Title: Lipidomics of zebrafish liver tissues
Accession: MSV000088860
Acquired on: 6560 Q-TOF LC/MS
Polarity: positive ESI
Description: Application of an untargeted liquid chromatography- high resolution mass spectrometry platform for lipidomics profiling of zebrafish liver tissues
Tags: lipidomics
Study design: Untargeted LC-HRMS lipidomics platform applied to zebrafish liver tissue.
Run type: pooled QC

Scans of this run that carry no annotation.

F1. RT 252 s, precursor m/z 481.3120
mz int
62.0604 207
341.3047 1000
421.2721 78
464.3127 196

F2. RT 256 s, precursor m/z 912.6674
mz int
261.1588 439
284.2661 246
504.3003 266
877.6317 243
894.6382 55
912.6548 1000

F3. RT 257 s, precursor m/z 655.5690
mz int
102.0639 102
325.2123 1000
326.2140 100

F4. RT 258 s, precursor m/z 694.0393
mz int
60.0517 782
101.0940 915
115.1105 677
117.0895 571
173.1517 621
204.1680 460
231.2092 313
233.1734 1000
289.2350 194
308.2927 179
341.1844 251
391.2033 272
482.3660 192
500.3858 224
635.3674 349
672.5101 259
685.5168 406
694.0304 566

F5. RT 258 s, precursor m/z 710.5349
mz int
124.1165 138
150.0882 120
165.1171 95
221.1693 64
232.1637 74
266.1731 256
284.2665 98
305.2527 69
325.2112 1000
326.2125 51
375.2487 62
406.2930 160
407.1743 102
408.3072 164
628.4300 96
657.5755 55

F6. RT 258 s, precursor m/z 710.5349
mz int
198.1814 249
250.1758 546
266.1764 583
325.2114 1000
326.2151 47
348.0709 281
407.1755 103
407.3652 204
408.3119 166
639.5566 153
675.1447 75
710.5323 389

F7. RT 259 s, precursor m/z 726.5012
mz int
107.0827 258
184.0744 1000
221.1748 365
237.1474 161
266.1514 143
293.1440 107
341.1858 490
342.1901 125
343.1838 170
424.1767 102
424.2824 245
543.3928 194
644.4152 308
667.3201 55
667.3980 73
667.4431 158

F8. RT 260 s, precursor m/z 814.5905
mz int
151.1494 74
184.0728 92
211.1433 184
213.1665 41
217.1779 58
512.3358 117
663.5706 130
679.6592 65
681.5801 1000
682.5890 165
700.5961 85
734.6311 454
769.4781 98
814.5848 51

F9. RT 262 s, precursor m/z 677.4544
mz int
184.0738 81
325.2077 167
358.1558 111
375.2263 1000

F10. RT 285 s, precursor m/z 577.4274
mz int
98.9226 290
184.0734 1000
321.2088 168
327.2289 270
416.0323 387
502.2944 101
560.4067 145

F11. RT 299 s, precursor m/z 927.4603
mz int
184.0703 258
554.7751 95
623.2503 211
868.5268 51
909.5793 123
927.4566 1000

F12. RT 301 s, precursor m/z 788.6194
mz int
156.0745 288
215.1237 252
219.9501 1000
220.0087 46
306.2867 341
770.5339 255
771.0783 280
771.5511 92

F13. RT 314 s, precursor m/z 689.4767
mz int
131.1065 52
221.1390 336
372.1021 89
564.0687 198
620.4764 88
631.3952 101
639.0966 159
655.1251 77
689.4814 1000

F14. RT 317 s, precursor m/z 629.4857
mz int
104.1074 108
148.0673 63
199.1333 156
207.0293 297
223.0673 170
266.9983 453
281.0513 555
293.2078 194
297.0768 384
299.0771 89
314.1638 156
327.9620 272
355.0692 1000
355.6725 68
371.0976 587
480.1164 57
570.3635 91
629.4832 68

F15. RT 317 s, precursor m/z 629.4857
mz int
87.1001 131
223.0610 93
266.9991 164
355.0718 177
371.1018 1000
373.0941 116
425.3082 58
571.1948 55

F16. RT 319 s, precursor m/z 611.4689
mz int
73.0468 224
207.0301 238
221.0820 44
223.0621 267
265.0199 42
281.0506 1000
297.0809 212
355.0678 726
400.9837 219
415.0339 107
489.0555 250

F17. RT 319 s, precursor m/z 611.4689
mz int
223.0636 241
281.0513 1000
297.0819 718
355.0703 762
371.1027 63
489.0559 84
505.0875 248

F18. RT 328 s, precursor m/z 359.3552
mz int
72.0824 80
91.0541 1000
268.2984 599

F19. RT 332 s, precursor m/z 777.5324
mz int
184.0732 1000
251.1625 98
281.0561 54
341.0144 66
342.0151 46
355.0630 102
429.0872 62
446.1233 48
505.1040 130
579.0975 57
697.0507 184
698.0505 111

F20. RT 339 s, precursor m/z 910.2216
mz int
184.0730 415
207.0353 219
222.0866 90
283.0151 214
371.0988 277
415.0343 246
416.0420 143
429.0870 352
649.5170 115
812.8870 52
852.5529 1000

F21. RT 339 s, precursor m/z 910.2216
mz int
147.0114 107
184.0736 309
221.0827 96
284.0219 281
321.1280 93
341.0217 45
355.0710 330
372.1087 53
430.0831 67
445.1168 52
475.0016 76
489.0612 79
563.0776 94
852.5566 1000
875.1639 123

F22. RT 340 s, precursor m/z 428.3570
mz int
71.0855 285
111.1187 152
163.1091 213
165.0881 1000
179.1042 106
179.1821 340
191.1053 137
205.1200 351
247.1699 156
282.2456 246
289.2110 197
373.3044 119
401.3807 117

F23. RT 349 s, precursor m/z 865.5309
mz int
124.9977 693
184.0715 709
221.0871 188
383.3497 653
604.5488 1000
640.3966 250
784.5070 974
807.4703 811
827.5463 300
831.0309 345

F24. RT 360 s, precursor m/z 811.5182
mz int
481.1360 176
670.5178 38
671.5029 94
804.5406 137
811.5086 1000

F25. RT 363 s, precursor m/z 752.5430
mz int
184.0742 1000
611.4165 46
611.4922 116
693.4387 136

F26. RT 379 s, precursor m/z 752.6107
mz int
184.0728 1000
611.5043 65
752.6061 284

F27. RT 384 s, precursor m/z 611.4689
mz int
73.0461 418
75.0443 174
221.0822 605
222.0863 191
266.9992 172
268.0154 120
269.0012 155
269.1497 160
281.0519 187
282.0512 299
326.9670 109
339.0345 116
355.0710 831
356.0699 1000
357.0662 147
401.9814 160
416.0334 195
611.4727 271

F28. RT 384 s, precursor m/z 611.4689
mz int
73.0484 225
74.0468 168
221.0849 502
223.0823 58
281.0511 291
282.0537 268
296.1092 48
341.0132 133
355.0712 795
356.0702 1000
357.0664 281
372.0994 98
373.0977 54
578.1252 128
579.1353 95

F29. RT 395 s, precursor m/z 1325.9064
mz int
496.2678 106
607.3890 113
663.4521 1000
664.4203 40
664.4614 179

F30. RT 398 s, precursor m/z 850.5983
mz int
184.0725 1000
185.0748 165
222.0807 108
223.0641 166
266.2704 94
281.0523 413
298.0777 108
355.0645 126
356.0715 213
357.0645 193
371.0934 148
373.0950 135
403.0144 133
430.0914 347
445.1123 220
768.5944 122
791.4984 455
792.5054 318

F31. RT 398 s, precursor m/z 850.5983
mz int
184.0726 1000
185.0763 158
186.0795 299
283.0510 140
297.0791 79
298.0783 179
371.0976 500
372.1015 631
373.1073 174
430.0884 100
431.0869 368
446.1216 250
447.1154 253
448.1163 185
519.1367 166
521.1388 160
768.5787 281
791.5033 183

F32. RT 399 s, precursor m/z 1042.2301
mz int
118.0932 246
265.0291 218
281.0524 109
355.0685 1000
371.1021 782
415.0421 127
429.0870 434
445.1187 426
460.9521 133
477.0008 506
489.0586 352
505.0943 186
550.0197 239
563.0625 229
603.5386 148
653.1182 115
697.0582 224
796.5841 107

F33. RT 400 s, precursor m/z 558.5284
mz int
85.1010 270
193.1242 63
285.2419 451
286.2420 79
313.2741 1000
523.4737 836
524.4709 65

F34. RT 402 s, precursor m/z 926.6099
mz int
157.0999 204
355.0694 63
356.0762 123
357.0649 281
358.0637 58
371.0985 224
372.1012 85
373.0951 345
374.0981 203
375.0924 244
430.0902 113
445.1193 137
447.1219 227
521.1298 141
844.6135 58
867.5312 225
878.5883 61
926.6055 1000

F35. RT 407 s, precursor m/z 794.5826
mz int
83.0891 54
85.0301 236
86.0956 133
95.0873 314
175.1539 96
184.0739 271
187.1265 161
203.1779 51
356.2972 94
367.3245 58
467.2486 68
631.5521 59
653.5504 1000
654.5544 544
777.5316 340

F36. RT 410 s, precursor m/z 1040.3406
mz int
221.0863 131
235.0966 208
281.0526 403
341.0170 236
355.0672 1000
371.0996 314
415.0648 499
429.0824 521
445.1142 263
503.1055 565
652.2206 314
810.5970 342
816.1367 242
964.2061 48

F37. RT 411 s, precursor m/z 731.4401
mz int
184.0699 140
185.0802 141
364.1789 27
379.1493 162
475.2941 173
731.4344 1000

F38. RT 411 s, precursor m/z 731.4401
mz int
133.0845 103
184.0725 70
224.0645 92
251.0489 41
395.2269 38
419.2300 60
435.2215 32
475.2999 61
511.2984 68
546.2830 48
731.4335 1000

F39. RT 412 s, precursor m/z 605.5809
mz int
67.0558 205
299.2577 314
346.3305 1000
570.5408 399

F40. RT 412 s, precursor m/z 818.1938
mz int
73.0454 127
79.0525 274
98.9835 327
162.9568 130
184.0730 796
221.0840 280
281.0500 362
341.0193 124
342.0204 143
355.0693 803
373.2364 299
400.9853 394
429.0874 413
474.9984 321
563.0751 132
638.6068 500
656.6187 1000
801.1605 130

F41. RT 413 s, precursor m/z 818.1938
mz int
147.0639 146
184.0710 425
221.0846 122
257.1341 94
264.2663 78
281.0480 119
355.0685 127
357.0640 139
416.0320 79
429.0800 92
563.0742 181
609.1177 87
623.0376 72
638.6006 117
656.6185 1000
677.5475 127
801.1627 176
818.1899 348

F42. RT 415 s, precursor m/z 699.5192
mz int
97.1012 41
183.1728 44
215.1785 93
221.0828 107
222.0863 133
297.1009 123
369.1263 48
370.1272 163
371.1209 97
617.5135 1000
618.5157 283

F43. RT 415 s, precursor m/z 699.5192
mz int
104.9908 82
221.0840 110
296.1039 57
369.1197 132
401.1225 65
507.3134 48
617.5125 1000
618.5126 416

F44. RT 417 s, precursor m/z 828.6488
mz int
69.0692 387
184.0723 1000
195.1370 146
196.9304 164
202.1204 185
207.0331 310
309.2874 124
351.1712 226
461.9467 303
618.6054 237
629.6069 175
645.4867 385
648.6301 222
666.6333 348
769.5107 195
810.6676 257
811.6764 212
828.6512 429

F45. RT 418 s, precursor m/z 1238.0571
mz int
221.0819 221
355.0688 145
356.0682 163
475.0269 71
617.5095 914
618.3234 195
618.5139 41
642.5654 75
643.5277 1000
644.5308 109
684.0433 100
714.0906 140
838.6293 71

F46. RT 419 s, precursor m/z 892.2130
mz int
117.0899 114
147.0665 246
184.0693 326
281.0498 123
355.0699 266
429.0946 77
430.0901 222
446.1165 74
563.0655 101
682.1432 48
709.5876 164
810.6535 62
816.6509 88
892.2054 1000

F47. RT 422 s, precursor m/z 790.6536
mz int
133.0863 121
184.0727 1000
185.0772 128
186.0778 92
503.3011 76

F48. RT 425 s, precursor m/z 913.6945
mz int
199.1335 64
265.0179 44
283.0490 46
303.2336 59
321.2366 67
356.0709 42
358.0669 39
360.0616 54
420.1931 40
425.1570 47
533.0000 41
538.9651 75
600.4882 137
611.4670 65
615.4948 40
780.6590 42
878.7230 50
913.6866 1000

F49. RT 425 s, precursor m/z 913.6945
mz int
74.0470 47
97.0396 70
149.1361 46
269.9983 74
283.0497 80
297.1085 29
356.0719 88
358.0606 105
360.0664 133
374.0956 64
549.4668 61
563.0817 88
765.2404 55
838.6317 31
878.7236 177
913.6874 1000

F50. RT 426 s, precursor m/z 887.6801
mz int
97.0981 222
184.0741 80
296.2978 85
341.2052 134
393.0988 71
447.3647 124
575.4916 125
590.4781 93
598.4924 46
659.4611 156
747.6427 204
852.7049 67
887.6749 1000

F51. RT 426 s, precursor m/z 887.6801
mz int
355.0627 108
416.0483 201
567.4465 138
576.4986 48
591.4883 116
654.1218 104
725.6773 55
834.6929 51
887.6736 1000

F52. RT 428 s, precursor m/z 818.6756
mz int
184.0726 1000
341.0156 197
578.1240 205
638.0938 92
656.6484 277

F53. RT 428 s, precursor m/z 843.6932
mz int
184.0725 1000
185.0773 104
186.0748 89
417.0296 77
664.6626 45
682.6717 91

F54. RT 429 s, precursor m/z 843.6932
mz int
184.0721 1000
784.5830 54
825.6647 142

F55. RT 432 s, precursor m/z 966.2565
mz int
73.0474 270
147.0621 127
208.0723 127
221.0828 708
222.0804 227
281.0504 836
282.0537 111
341.0163 658
342.0131 115
355.0705 1000
369.1244 102
415.0401 427
417.0771 93
429.0881 711
503.1073 474
504.1045 113
712.1031 96
966.2542 88

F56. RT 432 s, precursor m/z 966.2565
mz int
221.0824 480
281.0508 190
281.0817 97
295.1050 484
355.0672 324
371.0971 146
379.2622 327
415.0286 223
415.0688 189
429.0875 1000
430.0912 315
503.1064 815
577.1328 117
650.5173 101
656.1241 167
774.5613 385
950.2029 62
966.2569 990

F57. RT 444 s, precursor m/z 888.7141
mz int
135.1180 192
213.1484 141
257.1894 157
267.2086 252
355.0699 90
543.4421 213
570.4490 220
573.4880 101
575.5029 377
587.4711 111
589.4865 255
591.4982 222
615.4963 441
617.5060 165
853.7237 151
871.6649 111
871.7413 369
888.7158 1000

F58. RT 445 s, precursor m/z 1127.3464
mz int
73.0468 66
147.0649 95
207.0332 80
221.0842 395
281.0503 409
295.1021 142
341.0167 147
355.0703 984
369.1212 81
415.0345 109
429.0891 1000
503.1078 248
1111.2872 43

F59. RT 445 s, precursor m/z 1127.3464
mz int
73.0465 44
207.0329 60
221.0840 352
281.0504 241
295.1026 234
341.0182 165
355.0690 1000
369.1213 98
415.0354 43
429.0882 762
503.1066 269
577.1217 57
1111.2872 92

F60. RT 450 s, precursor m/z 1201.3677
mz int
147.0661 99
207.0316 76
221.0837 509
281.0510 655
295.1034 192
341.0173 207
355.0697 732
369.1192 171
415.0349 61
429.0887 1000
503.1069 467
577.1254 52

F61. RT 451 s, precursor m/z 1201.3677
mz int
147.0644 70
207.0291 71
221.0840 425
281.0490 379
295.1029 102
341.0170 150
355.0701 554
369.1209 138
415.0399 57
429.0893 1000
445.1220 70
503.1060 605
651.1375 69
1185.3151 93

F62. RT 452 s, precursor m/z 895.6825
mz int
95.0476 559
99.0772 1000
291.2255 733
504.4159 169
597.4886 92
895.6756 888

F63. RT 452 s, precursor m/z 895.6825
mz int
573.4851 120
599.4924 381
895.6747 1000

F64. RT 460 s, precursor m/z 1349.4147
mz int
73.0464 40
207.0296 95
221.0833 464
281.0516 396
295.1062 334
341.0177 52
355.0689 1000
369.1240 206
415.0351 53
429.0883 623
443.1435 80
503.1080 333

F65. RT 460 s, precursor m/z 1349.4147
mz int
73.0468 89
147.0648 167
221.0835 587
281.0516 557
295.0999 306
341.0153 302
355.0687 967
369.1188 130
429.0196 46
429.0879 1000
446.1195 84
503.1086 758
503.2065 45
563.0709 66
577.1208 285
665.1905 59

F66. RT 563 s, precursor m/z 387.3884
mz int
91.0539 1000
296.3309 802
315.1772 246

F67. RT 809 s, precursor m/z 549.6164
mz int
549.3506 1000

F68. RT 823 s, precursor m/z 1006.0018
mz int
186.9903 84
268.9984 454
351.0002 68
433.0067 223
515.0062 1000
597.0101 132
679.0117 241
761.0134 267
843.0178 80
923.9483 53

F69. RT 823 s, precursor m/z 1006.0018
mz int
104.9922 55
268.9966 131
368.4301 93
433.0040 308
448.9733 96
515.0068 564
597.0186 110
679.0118 629
761.0193 165
843.0165 1000
925.0230 409
